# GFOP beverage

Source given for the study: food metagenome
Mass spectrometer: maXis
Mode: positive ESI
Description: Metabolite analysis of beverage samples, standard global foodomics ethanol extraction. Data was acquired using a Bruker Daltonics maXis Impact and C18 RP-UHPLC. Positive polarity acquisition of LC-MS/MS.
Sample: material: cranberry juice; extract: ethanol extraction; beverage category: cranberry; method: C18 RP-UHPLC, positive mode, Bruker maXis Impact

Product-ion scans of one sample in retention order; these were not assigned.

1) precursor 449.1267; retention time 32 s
229.0319 100
243.0846 29
230.0353 10
231.0853 5

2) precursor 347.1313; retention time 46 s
347.1316 100
86.0971 10
185.0406 7
185.1662 5
203.0546 4
125.0587 3
105.0689 3
85.0246 3
186.9680 3
169.0523 3

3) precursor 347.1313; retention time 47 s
347.1313 100
203.0517 13
86.0962 7
246.1340 7
185.1688 7
72.0814 6
189.0757 4

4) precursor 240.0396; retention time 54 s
139.0028 100
111.0067 53
157.0504 37
129.0181 34
157.0130 18
133.0497 13
115.0397 13
185.0421 6
120.0103 5
124.9900 4
107.0181 4

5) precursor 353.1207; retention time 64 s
146.0599 100
188.0698 77
174.0549 17
353.1229 12
212.0689 10
147.0630 9
192.0660 8
189.0746 8
160.0769 7

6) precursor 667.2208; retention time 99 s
622.0285 100
383.1309 83
384.1353 17
623.0336 15

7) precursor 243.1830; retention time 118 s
102.0922 100
123.1152 40
84.0827 18
81.0704 15
128.1103 14
103.0952 12
147.0427 9
110.0705 5
122.0683 5
95.0848 5
119.0514 4

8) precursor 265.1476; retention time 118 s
177.0552 100
145.0288 84
117.0340 22
149.0581 18
119.0848 6
178.0565 4

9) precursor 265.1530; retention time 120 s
177.0551 100
145.0281 93
117.0336 23
149.0596 20
178.0569 8
146.0330 5

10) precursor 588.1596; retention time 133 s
307.0789 100
185.0424 28
341.0546 13
145.0495 10
308.0823 9
445.0807 7
145.0266 4

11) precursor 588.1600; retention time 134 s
307.0790 100
185.0420 28
341.0546 13
308.0825 10
145.0494 9
445.0815 6

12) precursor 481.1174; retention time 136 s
195.0876 100
146.0591 12
188.0703 12
196.0881 7
174.0554 5
216.0657 5
163.0396 4

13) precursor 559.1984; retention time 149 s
559.1992 100
397.1484 33
398.1556 6
396.1427 3
349.0891 3

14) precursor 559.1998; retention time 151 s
559.1993 100
397.1452 35
398.1552 10
396.1334 6
397.0820 3

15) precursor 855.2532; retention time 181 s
439.1217 100
440.1247 21
317.0851 17
441.1267 4

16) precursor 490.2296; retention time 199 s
331.0823 100
487.2184 20
332.0834 14
276.1080 11
316.0528 7
488.2025 7
335.0948 5
341.0920 5

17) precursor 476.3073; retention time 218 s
260.1127 100
133.0853 23
203.0549 23
89.0607 16
319.0452 16
123.1170 15
474.2348 15
261.1172 15
216.1213 10
286.1270 6
313.0746 6
115.0375 6
99.0455 6
159.0686 5
177.1101 4
459.2777 4

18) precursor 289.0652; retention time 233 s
147.0444 100
119.0500 38
287.0443 29
269.0331 18
181.0181 16
219.0186 16
199.0273 15
237.0280 13
207.0342 11
225.0431 11
148.0455 8
163.0075 8
143.0044 7
98.9756 7
116.9883 7
128.9849 6
201.0058 6
120.0515 5
155.0047 5
151.0083 5
175.0386 5
110.9762 5
123.0420 5
187.0264 4
217.0375 4
91.0522 4

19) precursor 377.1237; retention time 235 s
147.0446 100
224.0691 34
120.0816 14
177.0547 12
119.0515 10
148.0477 8
225.0750 8
188.0685 8
329.0651 6
149.0598 6
151.0395 6
105.0455 5

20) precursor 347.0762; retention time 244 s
347.0764 100
331.0446 45
287.0527 41
258.0504 29
286.0453 29
332.0522 25
153.0171 22
303.0506 20
259.0590 16
315.0523 14
202.1040 13
123.1166 10
289.0394 10
291.0857 10
181.0511 9
147.0446 9
244.0379 8
314.0437 8
288.0545 8
302.0393 8
285.0402 7
165.0158 6
154.0255 6
163.0418 6
137.0581 6
154.0617 6
229.0412 5
141.1349 5
257.0464 5

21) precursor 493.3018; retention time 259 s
347.0760 100
348.0806 22
187.1442 13
86.0976 5
197.1262 5
215.1408 4
85.0302 4

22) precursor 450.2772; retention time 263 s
105.0338 100
249.0751 37
123.0451 17
250.0793 17
163.0395 15
106.0376 12
109.0296 11
97.0275 8
267.0859 8
127.0385 7
164.0401 6
145.0293 6
303.0615 4

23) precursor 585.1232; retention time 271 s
319.0454 100
105.0342 27
320.0512 16
558.0200 14
583.3638 6
267.0884 6
582.3469 6

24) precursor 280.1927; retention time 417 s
224.1285 100
280.1917 81
195.0875 11
152.1060 11
225.1350 10
194.0829 8
110.0966 6
150.0932 5

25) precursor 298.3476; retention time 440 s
298.3471 100
158.1910 20
186.2188 9
187.2229 5

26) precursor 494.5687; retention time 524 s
494.5676 100
203.0523 22
186.9526 6

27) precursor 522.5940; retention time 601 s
522.5984 100
203.0505 12
381.3261 5
520.5833 5
270.3159 3

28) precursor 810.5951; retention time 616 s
184.0726 100
146.9813 91
810.5961 63
751.5219 50
808.5804 48
627.5331 30
749.5120 25
625.5140 23
605.5529 22
752.5225 22
628.5351 14
603.5375 13
629.5386 12
750.5157 12
86.0956 12
606.5551 9
164.9914 8
185.0781 8
284.8198 8
575.5006 7
175.1353 6
626.5204 6
671.5969 5
753.5253 5
604.5342 5

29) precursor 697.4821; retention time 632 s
599.5031 100
600.5038 40
575.5051 38
603.5353 28
203.0536 27
695.4675 26
601.5226 25
602.5157 23
597.4854 20
263.2361 17
365.1065 17
123.1172 16
598.4887 13
576.5054 12
577.5229 11
337.2758 11
697.4827 11
155.0105 10
338.2729 8
95.0828 7
135.1143 7
245.2276 6
339.2914 6
433.2312 6
109.1028 5
99.0831 5

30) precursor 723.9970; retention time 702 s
723.9954 100
203.0520 16
148.9973 15
626.5226 12
409.2583 12
721.4856 12
641.4327 12
525.3528 11
438.2931 11
447.2938 11
117.0897 10
380.2472 10
467.3050 10
233.1712 10
389.2487 10
313.2026 10
186.1212 9
365.1180 9
625.5119 9
564.3725 8
601.5222 8
602.5184 8
175.1352 8
583.3892 8
108.0882 8
496.8274 7
554.3794 7
722.4794 7
496.3387 7
342.7244 7
609.0687 7
408.2684 7

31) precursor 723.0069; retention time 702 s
215.1449 100
203.0548 93
447.2963 70
505.3362 68
612.4099 66
496.3233 62
699.4836 55
438.2898 55
313.1978 51
513.0201 50
233.1748 49
380.2434 48
553.3630 46
603.5366 45
525.3568 43
186.1233 42
599.5021 42
623.4932 41
604.5427 39
438.7872 38
575.5044 38
721.4674 37
377.2451 36
600.5035 36
563.3720 35

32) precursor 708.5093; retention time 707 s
607.3905 100
551.3285 86
663.4528 82
495.2654 53
664.4573 41
552.3307 37
608.3950 36
496.2656 17
665.4604 12
439.2035 11
609.3956 9
553.3348 8
203.0570 4

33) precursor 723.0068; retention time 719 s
380.2482 100
554.3766 78
496.3327 70
175.1290 68
685.4210 68
603.5284 66
612.4120 62
186.1243 59
532.3608 58
623.4926 56
468.2929 54
641.4395 54
438.2831 51
454.9591 51
719.4745 51
273.1860 51
447.2950 50
409.2719 46
720.4737 45
612.9247 44
525.3488 44
467.3087 43
626.5173 42
467.8093 40
157.1228 39
203.0551 39
625.5165 39
699.4705 38
719.9843 38
389.2528 37
583.3979 36
525.8535 35
679.4655 34

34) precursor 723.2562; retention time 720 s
685.4391 100
409.2659 76
447.2860 58
467.3017 51
186.1257 49
625.5058 47
438.2884 46
380.7482 44
583.3875 43
670.9597 42
603.5353 41
273.1898 41
467.8184 40
473.9783 40
670.4619 39
493.3188 38
157.1151 38
175.1333 37
505.3339 37
400.2612 37
601.5141 34
613.4153 33
380.2402 33
496.8297 33
720.4924 33
215.1441 31
525.3532 30
679.4567 30
117.0904 30
699.4749 30
721.4704 29

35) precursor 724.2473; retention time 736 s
724.2466 100
186.1242 10
438.2899 8
679.4582 7
625.5163 7
351.2362 7
597.4832 7
525.3555 7
583.3862 7
409.7650 6
473.9813 6
380.7495 6
175.1327 6
380.2444 6
685.4396 6
467.3096 5
563.3801 5
117.0929 5
313.1992 5
409.2681 5
721.4829 5
623.5025 5
377.2439 5
496.3342 5
493.6648 5
148.9971 5
233.1708 5
120.9678 5
322.2104 4
512.6698 4
389.2557 4
554.8627 4
255.1564 4
621.4207 4
699.4787 4
722.5142 4

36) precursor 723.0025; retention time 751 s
438.2873 100
467.3076 83
447.2892 76
389.2540 74
720.4830 65
719.4883 57
621.4189 55
496.3299 53
525.3433 53
554.3721 53
641.4294 51
525.8472 50
273.1852 48
380.2427 46
583.3859 46
186.1241 41
532.0365 39
175.1338 38
313.1945 38
719.7390 38
409.7666 37
685.4225 36
583.8930 36
613.4158 36
612.4214 34
120.9655 34
505.3298 34

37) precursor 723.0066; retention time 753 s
409.2618 100
554.8807 62
389.2533 59
525.3476 58
409.7651 55
438.2919 54
380.2441 54
622.4204 51
408.2560 44
175.1368 44
505.3265 44
625.5084 43
685.4381 43
313.1999 42
438.7864 42
583.8921 41
396.9238 39
612.9255 39
371.2326 38
377.2420 38
641.4414 36
554.3735 36
467.3107 35
720.4666 35
487.3234 34
642.4372 34

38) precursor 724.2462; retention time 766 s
724.2444 100
525.8542 10
438.2852 9
409.2646 9
493.3289 8
467.3078 8
467.8136 8
186.1242 7
685.4330 7
525.3489 7
438.7913 6
313.1993 6
380.2521 6
505.3340 6
516.3503 6
496.8234 6
554.3751 6
612.9067 6
371.2415 5
454.9710 5
409.7668 5
554.8632 5
233.1735 5
722.4858 5
342.2238 5
117.0907 5
435.2831 5
175.1282 5
148.9947 5
721.4995 5
351.2214 5
583.3949 5
622.4377 4

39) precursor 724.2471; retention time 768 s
724.2443 100
380.2485 9
685.4424 8
438.2898 7
409.2651 7
467.3088 7
496.3261 7
447.2980 5
409.7729 5
554.8707 5
554.3679 5
175.1305 5
416.2798 4
438.7923 4
525.3538 4
670.4527 4
603.5387 4
612.4043 4
473.9843 4
467.8142 4
215.1457 4
415.9351 4
493.3272 4
590.4005 4
583.8854 3
722.4933 3
468.3103 3
686.4550 3
707.4699 3
699.9807 3

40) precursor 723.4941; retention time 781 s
438.2932 100
409.2668 92
685.4324 90
723.4883 88
467.8120 85
612.4181 84
175.1334 81
603.5400 81
583.8910 79
120.9668 66
624.5087 63
623.4915 62
371.2431 62
505.3345 62
719.9861 61
720.4680 61
720.2269 60
721.4760 60
233.1733 58
438.7904 58
473.9766 57
605.5449 57
148.9946 55
487.3197 55
186.1221 54
563.3712 53
273.1864 52
597.4898 52
622.4268 52
